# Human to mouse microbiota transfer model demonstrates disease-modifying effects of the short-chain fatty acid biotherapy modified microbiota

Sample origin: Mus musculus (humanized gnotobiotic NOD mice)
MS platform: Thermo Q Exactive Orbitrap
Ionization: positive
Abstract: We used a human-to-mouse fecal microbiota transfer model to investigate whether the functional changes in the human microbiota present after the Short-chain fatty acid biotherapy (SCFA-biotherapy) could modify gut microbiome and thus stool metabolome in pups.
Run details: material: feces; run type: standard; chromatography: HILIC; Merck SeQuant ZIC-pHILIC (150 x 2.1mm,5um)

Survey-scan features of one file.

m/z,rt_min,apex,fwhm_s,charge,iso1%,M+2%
227.128,4.18,4.9e5,48,-,-,-
147.081,4.18,3.7e5,20,-,-,-
289.216,4.18,3.5e5,14,-,-,-
207.196,4.19,7.7e5,10,-,-,-
201.149,4.19,4.6e5,31,-,-,-
191.128,4.19,3.4e5,23,-,-,-
283.154,4.19,2.9e5,32,-,-,-
399.359,4.19,2.4e5,19,-,-,-
115.039,4.21,6.1e5,25,-,-,-
187.134,4.21,4.8e5,21,-,-,-
177.076,4.21,4.1e5,12,-,-,-
360.324,4.21,2.7e5,8,-,-,-
221.154,4.21,2.3e5,20,-,-,-
270.192,4.22,2.9e5,10,-,-,-
256.191,4.22,2.0e5,6,-,-,-
127.076,4.22,2.0e5,7,-,-,-
371.327,4.24,7.2e5,32,-,-,-
192.160,4.24,4.8e5,13,-,-,-
119.082,4.24,2.7e5,6,-,-,-
228.232,4.24,2.6e5,16,-,-,-
204.087,4.24,2.4e5,8,-,-,-
156.102,4.25,2.1e5,11,-,-,-
286.165,4.25,2.1e5,13,-,-,-
218.139,4.27,8.1e5,19,-,-,-
131.107,4.27,5.5e5,16,-,-,-
410.327,4.27,5.5e5,26,-,-,-
216.124,4.27,4.7e5,33,-,-,-
372.330,4.27,3.1e5,8,-,-,-
207.077,4.27,2.0e5,10,-,-,-
181.087,4.27,2.0e5,9,-,-,-
405.203,4.27,1.8e5,12,-,-,-
476.307,4.29,4.6e5,21,-,-,-
205.070,4.29,4.2e5,23,-,-,-
127.112,4.29,3.7e5,43,-,-,-
180.175,4.29,3.5e5,16,-,-,-
237.170,4.30,6.2e5,15,-,-,-
199.181,4.30,2.8e5,11,-,-,-
99.044,4.30,2.3e5,26,-,-,-
679.452,4.30,1.9e5,6,-,-,-
702.214,4.30,1.7e5,9,-,-,-
240.144,4.32,5.2e5,14,-,-,-
224.168,4.32,4.2e5,23,-,-,-
409.139,4.32,1.8e5,7,-,-,-
151.070,4.32,1.8e5,7,-,-,-
272.150,4.32,1.7e5,25,-,-,-
191.107,4.32,1.6e5,13,-,-,-
231.134,4.32,1.6e5,7,-,-,-
207.122,4.33,6.0e5,8,-,-,-
236.092,4.33,2.8e5,60,-,-,-
204.160,4.33,2.4e5,23,-,-,-
202.181,4.33,2.3e5,34,-,-,-
316.193,4.33,2.0e5,10,-,-,-
222.149,4.33,1.9e5,55,-,-,-
166.144,4.35,7.7e5,15,-,-,-
432.281,4.35,4.3e5,18,-,-,-
161.079,4.35,3.5e5,30,-,-,-
207.235,4.35,3.4e5,14,-,-,-
301.285,4.35,2.7e5,20,-,-,-
168.139,4.35,1.8e5,11,-,-,-
210.150,4.35,1.6e5,11,-,-,-
261.121,4.35,1.6e5,8,-,-,-
207.198,4.36,7.9e5,5,-,-,-
224.209,4.36,6.4e5,13,-,-,-
209.139,4.36,6.4e5,14,-,-,-
224.150,4.36,5.8e5,23,-,-,-
230.248,4.36,4.1e5,36,-,-,-
350.124,4.36,4.0e5,42,-,-,-
198.040,4.36,3.2e5,13,-,-,-
192.124,4.36,2.3e5,26,-,-,-
408.136,4.36,2.2e5,12,-,-,-
303.163,4.36,1.8e5,15,-,-,-
111.055,4.36,1.5e5,7,-,-,-
415.127,4.38,2.4e5,28,-,-,-
156.030,4.38,2.1e5,14,-,-,-
355.070,4.38,1.9e5,18,-,-,-
258.170,4.38,1.5e5,5,-,-,-
388.254,4.39,6.9e5,29,-,-,-
410.172,4.39,4.2e5,13,-,-,-
260.150,4.39,2.2e5,26,-,-,-
167.071,4.39,1.8e5,14,-,-,-
329.130,4.39,1.7e5,11,-,-,-
207.133,4.41,6.5e5,13,-,-,-
276.087,4.41,4.6e5,35,-,-,-
268.176,4.41,2.7e5,37,-,-,-
254.161,4.41,1.9e5,11,-,-,-
220.133,4.41,1.9e5,38,-,-,-
200.074,4.43,3.3e5,18,-,-,-
252.189,4.43,2.1e5,13,-,-,-
252.144,4.43,1.5e5,14,-,-,-
222.103,4.43,1.4e5,9,-,-,-
211.097,4.44,2.5e5,21,-,-,-
216.066,4.44,2.4e5,16,-,-,-
164.137,4.44,2.0e5,14,-,-,-
340.882,4.44,1.7e5,27,-,-,-
173.173,4.46,3.1e5,27,-,-,-
225.112,4.46,2.4e5,27,-,-,-
262.191,4.46,1.8e5,21,-,-,-
128.949,4.46,1.6e5,8,-,-,-
250.052,4.46,1.6e5,8,-,-,-
249.148,4.46,1.5e5,7,-,-,-
